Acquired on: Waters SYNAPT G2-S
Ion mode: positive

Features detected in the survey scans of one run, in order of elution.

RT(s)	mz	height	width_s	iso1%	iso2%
348	338.971	1.4e2	3	-	-
348	770.081	1.3e2	5	-	-
348	111.107	3.2e2	2	-	-
348	417.599	2.9e2	6	-	-
348	139.135	2.5e2	6	-	-
348	136.946	1.9e2	27	-	-
348	159.011	1.3e2	7	-	-
349	128.968	1.7e2	11	-	-
349	170.109	1.6e2	5	-	-
349	187.156	1.4e2	6	-	-
349	420.080	2.5e2	3	-	-
349	222.123	1.4e2	6	-	-
349	182.203	1.2e2	6	-	-
350	507.990	3.8e2	4	-	-
350	385.061	2.7e2	9	-	-
350	195.132	1.6e2	5	-	-
350	317.095	2.8e2	6	-	-
350	154.991	1.4e2	14	-	-
350	117.001	1.0e2	6	-	-
351	334.225	1.2e2	3	-	-
351	339.229	4.3e2	9	-	-
351	102.985	2.7e2	5	-	-
351	687.113	2.6e2	9	-	-
351	240.995	2.5e2	18	-	-
353	215.187	1.6e2	7	-	-
353	84.014	9.8e1	8	-	-
354	157.056	3.4e2	4	-	-
354	447.156	1.9e2	7	-	-
354	365.105	1.4e2	8	-	-
354	149.037	3.9e2	6	-	-
354	142.050	1.6e2	8	-	-
354	410.020	1.2e2	7	-	-
355	150.126	4.0e2	6	-	-
355	429.032	3.0e2	7	-	-
355	193.144	1.8e2	13	-	-
355	154.138	1.4e2	7	-	-
356	239.183	1.8e2	11	-	-
357	170.110	1.6e2	4	-	-
357	768.085	3.5e2	2	-	-
357	1034.299	1.9e2	4	-	-
358	157.987	2.0e2	4	-	-
358	517.681	3.6e2	6	-	-
358	507.986	3.4e2	10	-	-
358	759.179	1.7e2	4	-	-
358	340.224	1.3e2	4	-	-
359	688.117	2.6e2	15	-	-
359	341.093	1.1e2	5	-	-
359	283.180	3.0e2	11	-	-
359	172.956	1.3e2	5	-	-
359	161.108	1.3e2	8	-	-
360	125.040	2.1e2	17	-	-
360	420.081	1.7e2	6	-	-
361	152.071	1.2e2	2	-	-
362	511.169	2.1e2	6	-	-
364	182.201	1.2e2	6	-	-
365	117.003	2.1e2	4	-	-
365	126.093	1.5e2	9	-	-
365	217.117	1.4e2	6	-	-
366	142.049	3.3e2	6	-	-
366	344.228	1.8e2	9	-	-
366	261.127	1.0e2	7	-	-
366	213.170	2.5e2	7	-	-
366	155.987	2.0e2	6	-	-
366	177.125	1.2e2	4	-	-
367	385.057	2.8e2	5	-	-
367	129.117	1.2e2	5	-	-
368	183.125	3.3e2	8	-	-
368	172.956	1.9e2	12	-	-
368	301.123	2.8e2	16	-	-
368	180.990	1.3e2	8	-	-
369	170.142	3.1e2	4	-	-
369	1034.302	2.0e2	4	-	-
370	159.072	2.3e2	8	-	-
370	403.532	2.5e2	18	-	-
370	338.969	1.9e2	7	-	-
370	101.024	1.3e2	7	-	-
371	187.156	2.6e2	9	-	-
371	177.125	1.8e2	4	-	-
371	769.072	4.3e2	4	-	-
371	261.133	2.7e2	5	-	-
371	85.011	1.6e2	9	-	-
371	187.140	1.1e2	5	-	-
371	117.000	8.4e1	4	-	-
372	759.179	2.3e2	5	-	-
372	197.141	2.2e2	6	-	-
372	210.121	2.2e2	3	-	-
372	418.568	1.8e2	5	-	-
372	255.130	1.2e2	3	-	-
372	157.055	9.9e1	4	-	-
372	214.965	2.9e2	5	-	-
373	102.983	1.9e2	10	-	-
373	836.097	1.0e2	5	-	-
373	305.161	8.4e1	4	-	-
373	429.028	2.1e2	16	-	-
373	158.026	1.9e2	5	-	-
374	111.107	4.2e2	4	-	-
374	128.968	3.1e2	7	-	-
374	240.994	2.0e2	3	-	-
374	366.136	3.2e2	5	-	-
374	510.670	2.4e2	3	-	-
